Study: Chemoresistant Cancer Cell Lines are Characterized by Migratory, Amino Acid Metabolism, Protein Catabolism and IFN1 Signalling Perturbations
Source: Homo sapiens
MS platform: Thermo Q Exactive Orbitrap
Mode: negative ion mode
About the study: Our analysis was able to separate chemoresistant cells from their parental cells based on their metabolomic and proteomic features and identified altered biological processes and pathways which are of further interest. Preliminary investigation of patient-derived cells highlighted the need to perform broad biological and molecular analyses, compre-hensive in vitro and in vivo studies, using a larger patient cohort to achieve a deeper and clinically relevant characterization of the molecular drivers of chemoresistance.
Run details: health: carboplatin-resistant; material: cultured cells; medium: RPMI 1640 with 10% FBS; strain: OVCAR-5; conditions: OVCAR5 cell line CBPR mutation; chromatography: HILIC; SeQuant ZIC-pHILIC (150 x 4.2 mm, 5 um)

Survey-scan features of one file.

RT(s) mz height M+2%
248 307.112 2.5e7 -
248 389.978 1.4e7 -
248 480.908 6.7e6 -
248 613.448 5.9e6 -
248 401.662 5.9e6 -
248 391.975 5.1e6 -
248 391.284 3.2e6 -
249 290.082 1.0e7 56
249 476.912 6.5e6 -
249 379.014 3.4e6 -
249 381.012 2.9e6 -
249 482.907 2.7e6 -
250 201.124 2.3e7 -
250 201.180 1.8e7 -
250 263.070 5.4e6 -
250 559.457 4.8e6 -
250 265.069 3.5e6 -
250 223.131 2.8e6 -
251 478.910 1.1e7 -
251 567.843 4.1e6 -
251 201.202 3.5e6 -
251 199.134 3.0e6 -
251 352.003 3.0e6 -
251 567.443 2.8e6 -
252 314.728 1.5e7 -
252 199.717 5.0e6 -
252 202.597 4.9e6 -
253 539.411 3.9e6 -
254 285.271 2.7e6 -
257 201.174 3.7e6 -
263 451.328 4.3e6 -
263 96.935 3.4e6 -
268 514.324 7.4e6 -
273 279.080 5.2e6 -
275 350.117 1.0e7 -
275 115.076 8.2e6 -
275 242.186 4.8e6 -
276 129.055 6.9e7 1
276 217.144 1.7e7 -
276 159.066 1.2e7 -
276 202.108 6.1e6 -
276 298.189 4.6e6 -
276 597.385 3.7e6 -
276 127.040 3.4e6 -
277 226.552 1.2e7 -
277 192.066 1.0e7 -
277 212.834 6.6e6 -
277 454.110 4.0e6 -
278 225.160 1.7e7 9
286 371.218 9.0e6 -
288 96.935 3.1e6 -
291 232.763 2.9e6 -
296 114.901 8.6e6 -
296 120.901 6.8e6 -
299 116.899 6.0e6 -
300 96.935 4.2e6 -
304 203.834 6.3e7 -
304 207.830 3.0e7 -
310 96.935 4.1e6 -
311 205.832 7.6e7 -
311 294.764 5.5e7 -
316 209.827 4.1e6 -
317 296.762 3.4e7 -
317 187.866 1.4e7 -
317 96.935 4.6e6 -
321 185.868 1.6e7 -
333 112.985 2.3e7 -
335 118.904 2.0e7 -
335 116.907 1.9e7 -
338 189.864 3.2e6 -
341 292.767 3.4e7 -
341 298.760 9.4e6 -
341 96.935 4.5e6 -
348 307.112 4.5e6 -
351 383.697 2.0e7 -
351 381.699 9.6e6 -
354 387.693 6.9e6 -
368 385.695 1.6e7 -
369 96.935 4.5e6 -
372 199.884 3.1e6 -
374 213.899 3.9e6 -
375 201.882 2.9e6 -
380 215.897 3.5e6 -
382 96.935 4.3e6 -
383 217.850 5.1e6 -
389 474.627 6.9e6 -
389 219.848 5.9e6 -
389 476.626 3.9e6 33
390 472.629 6.2e6 -
391 290.814 3.6e6 -
393 96.935 4.3e6 -
408 310.778 3.3e6 -
409 306.782 3.2e6 -
410 397.712 2.8e6 -
413 105.936 4.6e6 -
414 308.780 5.3e6 -
415 451.328 1.7e7 5
415 514.326 1.1e7 4
416 513.328 1.7e7 -
416 739.496 1.3e7 12
416 677.495 7.5e6 10
416 401.663 3.6e6 102
418 225.160 4.6e7 -
418 159.066 3.7e6 -
421 805.384 6.1e6 16
421 350.117 4.0e6 -
422 353.048 2.3e8 4
422 178.051 8.1e7 -
422 192.066 5.3e7 -
422 134.047 3.7e7 -
422 121.029 3.1e7 -
422 190.054 1.8e7 -
422 296.082 1.8e7 4
422 371.059 1.5e7 4
422 115.040 1.0e7 -
422 101.061 8.8e6 -
422 133.087 6.2e6 6
422 194.868 5.4e6 -
422 217.144 5.2e6 -
422 158.082 4.1e6 -
422 176.021 4.1e6 -
422 150.989 3.8e6 -
422 303.765 3.2e6 -
422 128.017 3.1e6 -
422 160.044 3.0e6 -
423 172.061 1.6e7 -
423 182.013 7.8e6 -
423 121.040 7.3e6 -
423 117.055 6.8e6 -
423 176.038 5.7e6 -
423 146.028 5.6e6 -
423 165.078 2.9e6 -
428 634.348 2.7e6 13
434 204.981 4.3e6 -
436 226.552 5.2e6 -
443 96.935 2.6e6 -
450 96.935 3.3e6 -
451 514.324 4.9e6 -
463 168.066 5.8e6 -
469 613.388 3.1e6 -
480 96.935 3.0e6 -
495 292.767 3.4e7 -
495 187.866 1.5e7 -
495 298.760 9.7e6 -
498 96.935 3.0e6 -
505 185.868 1.7e7 -
505 178.051 2.3e7 1
514 218.103 2.6e7 33
514 132.012 4.7e6 -
519 307.112 1.1e8 4
519 228.126 5.0e7 -
519 274.801 4.6e6 -
520 351.101 3.7e7 4
520 229.134 1.1e7 2
520 703.210 9.8e6 18
520 276.799 6.2e6 -
520 278.797 3.0e6 -
521 87.008 6.8e6 -
535 296.762 3.6e7 -
536 203.834 6.6e7 -
536 294.764 5.6e7 -
538 189.864 3.4e6 -
545 96.935 3.8e6 -
553 207.830 3.2e7 -
556 371.218 3.2e6 -
557 166.018 4.2e6 6
559 112.051 4.0e6 -
562 89.024 1.9e7 -
565 181.050 3.4e6 -
567 205.832 7.8e7 -
567 96.935 2.9e6 -
568 89.024 4.7e7 -
572 96.935 2.9e6 -
574 90.027 3.5e6 -
576 209.827 4.3e6 -
577 514.324 5.3e6 6
580 89.024 1.3e8 -
581 164.071 2.0e7 -
581 221.012 3.1e6 -
581 174.099 2.7e6 -
595 89.018 2.8e6 -
599 89.019 3.4e6 -
602 177.957 4.1e6 -
604 329.910 4.4e6 -
604 89.019 4.1e6 -
604 331.908 3.8e6 -
605 187.042 1.1e8 1
605 186.045 2.4e7 -
605 179.056 9.0e6 -
605 89.024 5.1e8 1
606 277.853 4.2e6 -
606 275.855 3.7e6 -
607 221.012 3.2e6 -
611 189.057 5.6e6 -
614 91.040 2.7e6 -
615 130.087 6.6e7 -
615 128.025 7.0e6 -
616 137.104 4.6e6 -
618 580.371 4.0e6 -
620 128.016 5.3e6 -
623 128.048 8.2e6 -
623 128.019 7.6e6 -
624 225.933 3.2e7 -
624 316.864 1.5e7 39
624 314.866 1.3e7 -
624 128.045 1.3e7 -
624 128.043 1.2e7 -
624 405.796 7.9e6 52
625 129.032 5.3e6 -
625 403.798 4.2e6 -
626 128.035 1.7e9 1
626 257.077 1.1e8 2
626 318.999 4.6e7 47
626 89.024 3.5e7 -
626 229.928 4.5e6 -
626 339.122 3.0e6 -
627 279.059 8.2e6 -
627 196.028 2.9e6 -
631 227.931 2.3e7 -
631 325.829 3.4e6 -
646 225.160 4.9e6 -
647 130.087 7.5e7 -
647 451.328 4.2e6 -
648 513.328 3.8e6 -
650 89.024 2.2e7 -
654 232.764 7.6e6 -
655 146.046 2.6e7 1
655 234.761 5.5e6 -
655 230.766 4.2e6 -
656 243.944 2.9e6 -
656 131.010 2.7e6 -
667 148.044 1.1e7 5
680 166.054 5.5e6 -
680 214.798 3.3e6 -
681 203.082 5.6e6 -
684 216.113 3.1e6 -
690 89.024 1.6e7 -
690 269.968 6.7e6 -
691 145.031 4.6e6 -
691 145.072 4.5e6 -
693 271.966 3.0e6 -
693 141.920 2.9e6 -
694 286.802 7.4e6 -
695 186.905 2.7e7 -
695 188.904 1.1e7 -
695 259.782 8.4e6 -
695 284.804 6.7e6 -
695 257.785 5.5e6 -
695 288.799 3.1e6 -
697 159.886 1.1e7 -
697 161.884 8.0e6 -
697 261.780 4.5e6 -
698 248.893 2.9e6 -
700 249.893 1.2e7 -
700 251.889 6.7e6 72
702 145.066 4.6e6 -
702 146.965 3.0e6 -
702 121.050 2.8e6 -
705 145.034 3.9e6 -
705 151.026 3.0e6 -
707 145.069 5.0e6 -
708 145.055 1.5e7 -
708 145.030 9.1e6 -
708 514.324 5.9e6 -
712 101.060 1.3e7 -
712 145.060 8.9e6 -
712 145.072 7.1e6 -
712 145.035 6.2e6 -
714 145.050 1.3e9 1
714 333.879 5.2e6 44
714 206.972 3.2e6 -
715 244.946 1.1e7 19
715 353.030 5.4e6 -
715 331.881 4.9e6 -
715 342.845 3.3e6 -
716 145.069 1.0e7 -
716 145.027 7.3e6 -
716 422.812 3.2e6 -
717 242.949 1.4e7 -
717 145.066 5.9e6 -
719 145.031 6.3e6 -
720 145.073 5.0e6 -
721 332.659 2.7e6 -
728 89.024 1.3e7 -
729 116.071 1.6e7 -
730 227.793 3.5e6 -
731 225.160 4.5e6 -
737 316.726 3.3e6 -
739 89.024 1.3e7 -
739 513.328 2.7e6 -
740 451.328 3.3e6 -
743 89.024 1.3e7 -
745 114.056 2.5e7 -
746 223.798 2.4e7 -
746 221.800 1.6e7 -
748 145.041 5.3e6 -
749 242.949 1.4e7 -
749 244.946 1.1e7 20
750 145.050 9.0e8 1
751 101.060 8.1e6 -
751 333.879 2.9e6 -
752 145.038 5.1e6 -
752 145.066 4.8e6 -
753 145.031 5.4e6 -
753 145.073 5.1e6 -
758 89.024 1.2e7 -
767 135.030 1.8e7 1
767 89.024 1.1e7 -
771 89.024 1.2e7 -
772 180.066 2.3e7 1
772 151.061 7.0e6 -
773 225.796 1.4e7 -
777 89.024 1.1e7 -
782 245.043 2.9e6 -
785 114.901 1.5e7 -
786 214.798 5.5e6 -
786 216.795 3.2e6 -
786 330.662 3.0e6 -
788 332.659 3.3e6 -
789 118.897 2.7e6 -
790 232.763 2.9e7 -
790 234.761 2.1e7 -
790 230.766 1.6e7 -
790 116.899 1.1e7 -
790 236.759 7.9e6 -
790 212.800 3.9e6 -
796 135.030 5.0e7 1
796 232.928 5.4e6 -
796 234.926 4.0e6 -
799 89.024 1.1e7 -
801 315.093 6.6e6 -
804 89.024 1.2e7 -
810 89.024 1.5e7 -
811 161.045 2.9e6 -
812 359.119 3.5e6 -
813 179.056 1.7e7 1
813 367.105 4.9e6 3
816 308.098 3.7e6 -
817 662.101 1.4e7 -
827 165.040 2.7e6 -
828 318.095 1.4e7 2
829 171.006 4.1e6 -
830 181.071 3.4e7 1
830 203.053 3.3e6 -
835 232.764 2.0e7 -
835 234.761 1.5e7 -
835 230.766 1.1e7 -
835 236.759 5.2e6 -
840 89.024 1.0e7 -
847 100.985 2.1e7 -
854 100.985 2.5e7 -
854 140.978 4.0e6 -
855 312.914 3.8e6 -
856 130.051 2.0e7 -
856 122.967 1.4e7 -
856 184.968 1.3e7 2
856 206.950 9.3e6 -
856 214.832 9.0e6 36
856 212.834 7.1e6 -
856 170.043 3.4e6 -
857 166.957 1.3e7 1
857 294.903 1.2e7 -
857 334.896 8.2e6 -
857 400.867 6.2e6 -
857 272.921 3.7e6 -
858 162.960 1.8e7 -
859 228.931 2.4e7 -
859 123.902 1.8e7 -
859 125.900 1.2e7 -
860 127.897 3.0e6 -
861 188.939 2.7e7 -
862 152.044 6.5e6 -
862 258.008 4.7e6 -
862 88.040 3.5e6 -
863 130.062 9.0e6 -
863 192.036 4.3e6 -
863 201.038 4.0e6 -
863 113.024 2.8e6 -
864 179.056 1.3e7 2
864 89.024 1.1e7 -
864 141.017 6.2e6 -
865 134.865 1.1e8 -
865 132.868 9.3e7 -
865 136.863 4.2e7 -
865 138.860 5.0e6 -
867 350.040 2.9e6 -
867 152.534 2.8e6 -
868 118.051 5.6e6 -
868 307.079 5.6e6 -
868 92.928 5.4e6 -
868 161.045 4.5e6 -
869 172.830 5.8e6 -
870 328.058 1.0e7 5
870 352.862 2.8e6 -
871 306.076 4.7e7 -
871 89.024 1.1e7 -
871 170.833 7.7e6 -
871 168.836 5.4e6 -
871 286.890 4.6e6 -
871 487.305 3.2e6 -
